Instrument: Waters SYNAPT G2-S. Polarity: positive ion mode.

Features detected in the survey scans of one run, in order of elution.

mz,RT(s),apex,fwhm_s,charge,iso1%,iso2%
600.477,824,2.9e2,2,-,-,-
633.645,824,2.8e2,2,-,-,-
761.592,824,2.7e2,10,-,-,-
417.335,824,2.6e2,3,-,-,-
414.269,824,2.1e2,4,-,-,-
659.515,825,3.9e2,4,-,-,-
631.494,825,3.5e2,12,-,-,-
803.604,825,3.4e2,3,-,-,-
118.041,825,2.9e2,2,-,-,-
871.585,825,2.7e2,3,-,-,-
1159.822,825,3.3e2,4,-,-,-
815.562,825,2.9e2,4,-,-,-
969.725,825,2.8e2,6,-,-,-
983.716,825,2.6e2,4,-,-,-
817.617,825,2.6e2,2,-,-,-
744.581,825,2.5e2,2,-,-,-
829.569,825,2.4e2,2,-,-,-
399.307,825,3.2e2,2,-,-,-
571.461,825,3.2e2,5,-,-,-
954.719,825,3.2e2,6,-,-,-
787.572,825,2.9e2,2,-,-,-
834.623,825,2.2e2,2,-,-,-
527.388,826,4.2e2,2,-,-,-
927.732,826,4.1e2,4,-,-,-
441.322,826,3.3e2,11,-,-,-
772.612,826,3.0e2,9,-,-,-
859.594,826,3.0e2,8,-,-,-
955.672,826,2.3e2,2,-,-,-
899.678,826,4.8e2,2,-,-,-
926.685,826,4.5e2,2,-,-,-
801.575,826,3.9e2,3,-,-,-
803.584,826,4.2e2,2,-,-,-
617.517,826,4.1e2,2,-,-,-
967.714,826,4.1e2,5,-,-,-
523.470,826,4.0e2,17,-,-,-
385.343,826,3.6e2,4,-,-,-
827.568,826,3.5e2,3,-,-,-
871.738,826,2.8e2,8,-,-,-
882.688,826,2.7e2,3,-,-,-
703.539,826,4.4e2,2,1,67,-
578.525,826,4.4e2,1,-,-,-
955.730,826,3.6e2,2,-,-,-
605.606,826,3.3e2,12,-,-,-
901.706,826,3.1e2,2,-,-,-
383.311,826,2.9e2,3,-,-,-
631.469,826,2.9e2,6,-,-,-
947.797,826,2.5e2,2,-,-,-
587.468,826,2.3e2,3,-,-,-
856.608,826,2.6e2,2,-,-,-
551.503,827,4.8e2,7,-,-,-
797.631,827,4.5e2,4,-,-,-
799.572,827,3.4e2,7,-,-,-
831.542,827,2.2e2,1,-,-,-
337.274,827,4.7e2,4,-,-,-
630.617,827,3.7e2,17,-,-,-
118.041,827,3.4e2,1,-,-,-
578.515,827,3.4e2,3,-,-,-
647.346,827,3.2e2,9,-,-,-
746.550,827,3.0e2,2,-,-,-
339.288,827,2.8e2,8,-,-,-
343.297,827,2.8e2,7,-,-,-
999.705,827,2.5e2,3,-,-,-
935.728,827,4.9e2,2,1,81,-
721.516,827,4.4e2,2,-,-,-
939.667,827,2.8e2,2,-,-,-
556.438,827,2.5e2,8,-,-,-
971.654,827,2.2e2,3,-,-,-
519.406,827,3.8e2,2,-,-,-
924.693,827,3.7e2,2,-,-,-
827.598,827,3.3e2,3,-,-,-
945.774,827,3.1e2,3,-,-,-
377.325,827,3.1e2,9,-,-,-
951.709,827,3.1e2,6,-,-,-
843.588,827,2.9e2,2,-,-,-
523.601,828,4.8e2,7,-,-,-
827.633,828,3.3e2,2,-,-,-
953.733,828,3.2e2,2,-,-,-
929.706,828,3.0e2,3,-,-,-
354.284,828,2.7e2,5,-,-,-
759.569,828,2.6e2,2,-,-,-
833.557,828,2.4e2,4,-,-,-
419.315,828,2.3e2,4,-,-,-
619.627,828,2.3e2,2,-,-,-
813.607,828,3.8e2,4,1,63,-
930.758,828,3.5e2,4,-,-,-
217.104,828,2.5e2,3,-,-,-
911.557,828,2.4e2,2,-,-,-
870.719,828,2.3e2,2,-,-,-
955.753,828,4.1e2,2,-,-,-
790.580,828,3.6e2,3,-,-,-
915.710,828,3.4e2,2,-,-,-
615.482,828,3.4e2,2,-,-,-
985.744,828,3.1e2,4,-,-,-
628.501,828,3.0e2,4,-,-,-
812.614,828,2.9e2,2,-,-,-
871.594,828,2.4e2,1,-,-,-
970.726,828,2.2e2,2,-,-,-
507.366,828,4.3e2,5,-,-,-
946.791,828,4.0e2,3,-,-,-
730.934,828,3.3e2,2,-,-,-
959.735,828,2.9e2,3,-,-,-
633.586,828,2.7e2,2,-,-,-
789.605,828,2.7e2,2,-,-,-
949.710,828,2.6e2,3,-,-,-
938.746,828,2.5e2,4,-,-,-
797.624,829,4.1e2,2,-,-,-
385.292,829,3.8e2,2,-,-,-
761.927,829,3.3e2,3,-,-,-
887.732,829,3.2e2,8,-,-,-
455.337,829,3.0e2,2,-,-,-
855.626,829,2.9e2,2,-,-,-
799.553,829,2.9e2,4,-,-,-
975.716,829,2.8e2,2,-,-,-
923.694,829,4.4e2,4,-,-,-
957.746,829,4.2e2,2,-,-,-
187.144,829,3.9e2,7,-,-,-
903.725,829,3.8e2,2,-,-,-
313.176,829,3.8e2,2,-,-,-
957.694,829,3.6e2,2,-,-,-
325.215,829,3.6e2,3,-,-,-
605.556,829,3.2e2,2,-,-,-
795.621,829,3.0e2,6,-,-,-
575.413,829,2.6e2,3,-,-,-
825.619,829,2.4e2,2,-,-,-
930.728,829,5.0e2,2,-,-,-
787.594,829,4.6e2,6,-,-,-
759.578,829,4.2e2,2,1,73,-
737.944,829,3.9e2,2,2,68,-
279.234,829,3.7e2,2,-,-,-
579.531,829,3.6e2,4,-,-,-
897.679,829,3.0e2,4,-,-,-
786.596,829,2.7e2,4,-,-,-
991.724,829,2.7e2,2,-,-,-
843.602,829,2.7e2,2,-,-,-
297.239,829,2.5e2,4,-,-,-
957.674,830,2.9e2,4,-,-,-
789.580,830,2.7e2,2,-,-,-
859.699,830,2.4e2,4,-,-,-
661.465,830,2.2e2,4,-,-,-
928.727,830,5.0e2,2,-,-,-
785.582,830,4.4e2,5,-,-,-
338.340,830,3.9e2,4,-,-,-
933.711,830,3.9e2,1,-,-,-
967.723,830,3.3e2,2,-,-,-
904.748,830,3.0e2,5,-,-,-
783.574,830,3.0e2,10,-,-,-
955.720,830,2.9e2,4,-,-,-
999.703,830,2.8e2,2,-,-,-
494.392,830,2.5e2,4,-,-,-
745.946,830,2.4e2,3,-,-,-
124.087,830,4.2e2,2,-,-,-
642.517,830,3.8e2,5,-,-,-
931.750,830,3.7e2,7,-,-,-
290.087,830,3.4e2,23,-,-,-
793.676,830,3.4e2,11,-,-,-
926.684,830,3.3e2,1,-,-,-
973.697,830,3.3e2,6,-,-,-
469.326,830,3.0e2,3,-,-,-
761.590,830,3.0e2,4,-,-,-
954.730,830,2.9e2,3,-,-,-
455.344,830,2.6e2,7,-,-,-
722.514,830,2.5e2,2,-,-,-
978.751,830,2.2e2,2,-,-,-
863.587,830,2.2e2,2,-,-,-
794.693,830,4.8e2,2,-,-,-
641.508,830,3.9e2,2,-,-,-
204.087,830,2.7e2,4,-,-,-
941.680,830,2.7e2,3,-,-,-
955.764,830,2.6e2,1,-,-,-
917.754,830,2.2e2,2,-,-,-
811.604,830,3.9e2,15,-,-,-
195.122,830,3.4e2,1,-,-,-
957.729,830,3.0e2,5,-,-,-
383.310,830,2.8e2,2,-,-,-
796.620,830,2.6e2,4,-,-,-
465.380,830,2.1e2,3,-,-,-
341.094,831,3.8e2,3,-,-,-
790.594,831,3.8e2,7,-,-,-
953.736,831,3.7e2,3,-,-,-
803.600,831,2.9e2,4,-,-,-
819.640,831,2.7e2,2,-,-,-
483.368,831,2.4e2,5,-,-,-
668.621,831,3.8e2,6,-,-,-
818.589,831,3.3e2,2,-,-,-
914.754,831,3.2e2,4,-,-,-
899.663,831,3.2e2,6,-,-,-
787.611,831,2.7e2,4,-,-,-
139.124,831,2.6e2,9,-,-,-
989.663,831,2.5e2,2,-,-,-
817.572,831,3.8e2,15,-,-,-
598.494,831,2.5e2,7,-,-,-
760.571,831,2.5e2,1,-,-,-
953.710,831,2.5e2,4,-,-,-
419.320,831,2.2e2,2,-,-,-
953.673,831,2.2e2,2,-,-,-
279.230,831,4.4e2,1,-,-,-
955.741,831,3.8e2,6,-,-,-
571.457,831,3.0e2,2,-,-,-
990.682,831,2.4e2,3,-,-,-
928.698,832,4.5e2,4,-,-,-
1159.810,832,2.9e2,5,-,-,-
469.348,832,2.7e2,5,-,-,-
984.733,832,2.4e2,1,-,-,-
923.678,832,2.4e2,1,-,-,-
1009.727,832,2.4e2,5,-,-,-
731.931,832,2.2e2,2,-,-,-
438.381,832,5.0e2,1,-,-,-
617.512,832,4.0e2,11,-,-,-
614.492,832,3.9e2,3,-,-,-
975.716,832,3.8e2,3,-,-,-
938.754,832,3.4e2,7,-,-,-
745.588,832,3.3e2,7,-,-,-
968.731,832,3.3e2,2,-,-,-
767.661,832,3.3e2,9,-,-,-
124.965,832,3.2e2,18,-,-,-
606.552,832,2.7e2,15,-,-,-
971.729,832,2.6e2,2,-,-,-
843.592,832,2.5e2,4,-,-,-
339.291,832,2.4e2,5,-,-,-
971.671,832,2.3e2,4,-,-,-
902.699,832,2.2e2,5,-,-,-
675.517,832,2.1e2,6,-,-,-
589.480,832,4.9e2,5,-,-,-
341.092,832,3.7e2,3,-,-,-
821.658,832,3.4e2,9,-,-,-
853.612,832,2.8e2,3,-,-,-
952.738,832,2.5e2,6,-,-,-
911.562,832,2.2e2,3,-,-,-
788.609,832,4.0e2,5,-,-,-
967.711,832,4.0e2,4,-,-,-
785.595,832,3.8e2,7,-,-,-
945.720,832,2.8e2,11,-,-,-
469.329,832,2.8e2,5,-,-,-
813.619,832,2.7e2,7,-,-,-
958.696,832,2.6e2,5,-,-,-
841.623,832,2.6e2,4,-,-,-
823.642,832,2.5e2,6,-,-,-
775.595,832,2.1e2,4,3,155,-
799.568,832,4.4e2,3,-,-,-
730.927,832,4.2e2,4,-,-,-
901.708,832,4.0e2,5,-,-,-
468.379,832,2.8e2,3,-,-,-
796.658,832,2.6e2,5,-,-,-
983.719,832,2.4e2,5,-,-,-
761.595,832,2.4e2,4,3,139,-
733.534,832,2.3e2,4,-,-,-
773.624,832,2.1e2,4,-,-,-
283.263,834,4.2e2,11,-,-,-
936.735,834,3.2e2,9,-,-,-
819.647,834,2.6e2,5,-,-,-
855.593,834,2.4e2,5,-,-,-
983.702,834,2.3e2,4,-,-,-
1015.699,834,2.2e2,4,-,-,-
825.628,835,3.0e2,6,-,-,-
487.359,835,2.9e2,8,-,-,-
685.557,835,2.3e2,4,-,-,-
928.730,835,4.5e2,7,-,-,-
937.730,835,3.6e2,2,-,-,-
381.252,835,3.3e2,5,-,-,-
686.548,835,3.2e2,5,-,-,-
901.678,835,2.8e2,4,-,-,-
956.703,835,2.1e2,4,-,-,-
795.689,835,4.8e2,6,-,-,-
474.400,835,4.7e2,4,-,-,-
815.607,835,4.4e2,5,-,-,-
377.328,835,4.2e2,6,-,-,-
859.588,835,3.1e2,5,-,-,-
955.679,835,3.0e2,6,-,-,-
812.610,835,2.7e2,5,-,-,-
631.493,835,2.7e2,4,-,-,-
790.585,835,2.6e2,5,-,-,-
829.600,835,2.4e2,5,-,-,-
939.676,836,4.5e2,5,-,-,-
138.055,836,3.1e2,2,-,-,-
957.703,836,2.8e2,2,-,-,-
608.358,836,2.6e2,4,-,-,-
98.962,836,2.4e2,5,-,-,-
551.504,836,4.6e2,7,-,-,-
889.576,836,4.2e2,2,1,46,-
957.747,836,3.6e2,9,-,-,-
946.789,836,3.3e2,4,-,-,-
965.704,836,3.3e2,10,-,-,-
688.155,836,3.1e2,14,-,-,-
669.620,836,3.0e2,7,-,-,-
647.489,836,2.9e2,4,-,-,-
803.603,836,2.9e2,5,-,-,-
817.591,836,2.8e2,4,-,-,-
768.932,836,2.6e2,3,-,-,-
811.570,836,2.6e2,3,-,-,-
722.501,836,2.4e2,1,-,-,-
601.522,836,4.6e2,3,-,-,-
329.250,836,4.5e2,13,-,-,-
134.070,836,4.3e2,2,-,-,-
899.684,836,4.2e2,15,-,-,-
399.306,836,4.2e2,7,-,-,-
955.757,836,3.8e2,3,-,-,-
629.339,836,3.8e2,5,-,-,-
761.573,836,3.5e2,2,-,-,-
991.705,836,3.0e2,2,-,-,-
158.012,836,2.8e2,4,-,-,-
901.693,836,2.7e2,1,-,-,-
702.537,836,4.4e2,2,-,-,-
421.350,836,4.1e2,3,-,-,-
951.729,836,4.0e2,18,-,-,-
829.578,836,3.3e2,5,-,-,-
957.694,836,3.2e2,7,-,-,-
592.500,836,2.6e2,6,-,-,-
325.214,836,2.5e2,6,-,-,-
589.489,836,2.5e2,4,-,-,-
468.389,836,2.4e2,2,-,-,-
611.349,836,2.3e2,2,-,-,-
853.726,836,2.2e2,3,-,-,-
313.177,837,4.7e2,11,-,-,-
886.716,837,4.6e2,4,-,-,-
341.095,837,4.0e2,11,-,-,-
737.937,837,3.5e2,7,-,-,-
507.367,837,3.3e2,2,-,-,-
527.433,837,3.3e2,6,-,-,-
990.698,837,2.9e2,5,-,-,-
955.699,837,2.8e2,7,-,-,-
103.054,837,2.8e2,1,-,-,-
833.572,837,2.6e2,5,-,-,-
943.692,837,3.7e2,7,-,-,-
881.692,837,3.6e2,2,-,-,-
821.665,837,3.0e2,2,-,-,-
900.693,837,2.8e2,3,-,-,-
204.088,837,4.3e2,3,-,-,-
118.042,837,3.4e2,15,-,-,-
792.674,837,5.0e2,1,-,-,-
855.593,837,4.2e2,21,-,-,-
787.610,837,4.0e2,4,-,-,-
913.718,837,3.4e2,1,-,-,-
367.331,837,3.4e2,3,-,-,-
976.744,837,3.3e2,2,-,-,-
170.129,837,3.3e2,7,-,-,-
207.103,837,3.3e2,2,-,-,-
385.239,837,2.8e2,2,-,-,-
760.576,837,2.7e2,7,-,-,-
959.717,837,2.7e2,1,-,-,-
871.735,837,2.6e2,6,-,-,-
167.154,837,2.3e2,4,-,-,-
730.929,837,4.3e2,5,-,-,-
815.566,837,4.0e2,4,-,-,-
914.750,837,3.6e2,3,-,-,-
967.728,837,3.4e2,6,-,-,-
904.755,837,3.2e2,3,-,-,-
759.565,837,2.9e2,4,-,-,-
814.626,837,2.3e2,2,-,-,-
602.520,837,2.1e2,4,-,-,-
279.231,838,4.2e2,5,-,-,-
799.561,838,4.1e2,7,-,-,-
792.664,838,4.0e2,2,-,-,-
843.596,838,3.8e2,3,-,-,-
468.376,838,3.7e2,3,-,-,-
775.930,838,3.5e2,4,-,-,-
761.580,838,3.3e2,10,-,-,-
812.629,838,2.6e2,3,-,-,-
804.603,838,2.6e2,6,-,-,-
923.680,838,2.3e2,3,-,-,-
882.691,838,3.7e2,5,-,-,-
801.584,838,3.2e2,4,-,-,-
983.707,838,2.6e2,5,-,-,-
785.577,838,5.0e2,6,-,-,-
930.750,838,4.6e2,3,-,-,-
337.234,838,2.7e2,5,-,-,-
813.576,838,2.3e2,2,-,-,-
365.277,839,4.2e2,5,-,-,-
795.696,839,4.2e2,2,-,-,-
887.737,839,3.7e2,3,-,-,-
290.087,839,3.7e2,18,-,-,-
658.512,839,4.7e2,4,-,-,-
619.622,839,4.3e2,5,-,-,-
943.724,839,4.1e2,6,-,-,-
600.466,839,3.4e2,5,-,-,-
325.217,839,3.1e2,3,-,-,-
421.353,839,3.0e2,1,-,-,-
930.719,839,2.7e2,3,-,-,-
771.564,839,2.5e2,3,-,-,-
385.292,839,2.3e2,3,-,-,-
928.720,839,4.8e2,4,-,-,-
468.388,839,3.9e2,5,-,-,-
969.735,839,3.5e2,4,-,-,-
869.722,839,2.9e2,8,-,-,-
691.498,839,2.8e2,2,-,-,-
571.461,839,2.7e2,6,-,-,-
955.667,839,2.7e2,4,-,-,-
941.673,839,2.7e2,3,-,-,-
781.675,839,2.6e2,3,-,-,-
919.773,839,2.5e2,4,-,-,-
767.655,840,4.4e2,6,-,-,-
393.305,840,3.9e2,2,-,-,-
738.442,840,3.8e2,9,-,-,-
350.255,840,3.1e2,8,-,-,-
955.711,840,2.8e2,3,-,-,-
887.721,840,4.3e2,3,-,-,-
605.610,840,4.2e2,3,-,-,-
407.334,840,3.9e2,3,-,-,-
339.287,840,3.1e2,4,-,-,-
531.404,840,2.7e2,4,-,-,-
843.576,840,2.7e2,2,-,-,-
